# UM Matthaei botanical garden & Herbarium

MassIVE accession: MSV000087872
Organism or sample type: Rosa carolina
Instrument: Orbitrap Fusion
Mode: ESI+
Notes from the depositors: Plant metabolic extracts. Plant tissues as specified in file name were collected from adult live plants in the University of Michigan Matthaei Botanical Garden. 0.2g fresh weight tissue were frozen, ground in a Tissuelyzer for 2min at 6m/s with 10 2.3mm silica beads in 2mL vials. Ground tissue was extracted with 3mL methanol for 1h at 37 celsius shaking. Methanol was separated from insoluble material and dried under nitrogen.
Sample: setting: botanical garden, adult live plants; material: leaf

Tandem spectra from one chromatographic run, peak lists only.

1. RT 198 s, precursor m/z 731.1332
m=201.0072;h=5 m=219.0175;h=46 m=237.0280;h=55 m=259.0128;h=4 m=337.0227;h=9 m=353.0177;h=30 m=363.0596;h=12 m=371.0272;h=9 m=375.0601;h=4 m=385.0441;h=56 m=403.0548;h=100 m=537.0569;h=20 m=547.0994;h=4 m=699.1061;h=6

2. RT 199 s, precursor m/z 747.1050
m=198.9689;h=3 m=216.9790;h=3 m=234.9901;h=13 m=266.9577;h=5 m=277.0006;h=3 m=298.9835;h=4 m=302.9590;h=4 m=310.9836;h=3 m=334.9843;h=7 m=340.9956;h=3 m=368.9903;h=71 m=379.0322;h=7 m=400.0080;h=10 m=401.0159;h=100

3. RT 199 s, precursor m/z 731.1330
m=201.0070;h=6 m=219.0176;h=42 m=237.0280;h=50 m=259.0124;h=3 m=325.0232;h=4 m=337.0223;h=8 m=353.0180;h=31 m=363.0593;h=11 m=371.0294;h=7 m=385.0439;h=43 m=403.0547;h=100 m=537.0552;h=18 m=547.0970;h=5 m=699.1049;h=5

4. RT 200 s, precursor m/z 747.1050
m=198.9685;h=3 m=234.9901;h=13 m=266.9584;h=5 m=277.0007;h=4 m=301.0004;h=3 m=302.9578;h=4 m=308.9689;h=3 m=310.9834;h=3 m=334.9840;h=9 m=340.9945;h=3 m=368.9903;h=78 m=379.0323;h=8 m=400.0079;h=9 m=401.0158;h=100

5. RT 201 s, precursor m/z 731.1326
m=201.0070;h=7 m=219.0176;h=45 m=237.0280;h=50 m=337.0234;h=10 m=343.0347;h=4 m=353.0178;h=27 m=363.0601;h=10 m=371.0281;h=8 m=375.0591;h=4 m=385.0438;h=40 m=403.0547;h=100 m=537.0561;h=19 m=547.0962;h=7 m=699.1065;h=5

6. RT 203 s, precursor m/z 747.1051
m=216.9795;h=3 m=234.9899;h=14 m=266.9594;h=4 m=277.0014;h=5 m=298.9830;h=3 m=302.9576;h=4 m=310.9833;h=3 m=334.9850;h=7 m=340.9958;h=2 m=368.9903;h=71 m=379.0320;h=7 m=400.0091;h=9 m=401.0161;h=100 m=419.0271;h=2

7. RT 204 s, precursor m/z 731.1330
m=201.0076;h=5 m=219.0177;h=35 m=237.0280;h=50 m=259.0118;h=4 m=325.0234;h=3 m=337.0221;h=9 m=353.0178;h=31 m=363.0605;h=14 m=371.0289;h=8 m=385.0441;h=46 m=403.0547;h=100 m=537.0555;h=17 m=547.0959;h=5 m=699.1025;h=5

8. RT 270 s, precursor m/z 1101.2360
m=139.0389;h=100 m=423.0355;h=6 m=497.0479;h=15 m=515.0594;h=21 m=525.0451;h=10 m=529.0778;h=11 m=543.0557;h=80 m=557.0716;h=6 m=561.0668;h=10 m=575.0823;h=28 m=579.0760;h=70 m=659.1043;h=7 m=741.1288;h=19 m=747.6181;h=6

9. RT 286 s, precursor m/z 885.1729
m=90.9363;h=4 m=139.0391;h=100 m=164.7945;h=4 m=334.6789;h=5 m=413.1632;h=5 m=515.0582;h=14 m=518.1906;h=6 m=543.0539;h=14 m=549.6536;h=6 m=579.0772;h=27 m=670.4407;h=7 m=716.7402;h=6 m=746.2507;h=8 m=818.4204;h=6

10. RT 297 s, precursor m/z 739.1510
m=139.0390;h=100 m=153.0180;h=10 m=255.0281;h=22 m=261.0422;h=6 m=283.0605;h=7 m=285.0381;h=6 m=309.0361;h=7 m=334.6539;h=18 m=334.7097;h=6 m=365.0661;h=14 m=393.0606;h=78 m=419.1608;h=6 m=429.0850;h=6 m=537.1057;h=6

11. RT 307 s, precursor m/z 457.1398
m=82.0649;h=2 m=191.1430;h=7 m=209.1532;h=7 m=269.1061;h=5 m=287.1178;h=4 m=295.1567;h=4 m=311.1158;h=4 m=337.1672;h=6 m=371.1378;h=45 m=389.1479;h=100 m=392.1406;h=3 m=412.1678;h=3 m=413.1483;h=24 m=431.1615;h=14

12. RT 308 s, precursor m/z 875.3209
m=128.8506;h=2 m=337.1678;h=5 m=371.1376;h=35 m=389.0972;h=5 m=389.1479;h=100 m=412.1650;h=3 m=413.1483;h=64 m=421.6564;h=3 m=431.1590;h=55 m=457.1384;h=47 m=457.2079;h=7 m=747.6082;h=5 m=778.7877;h=3
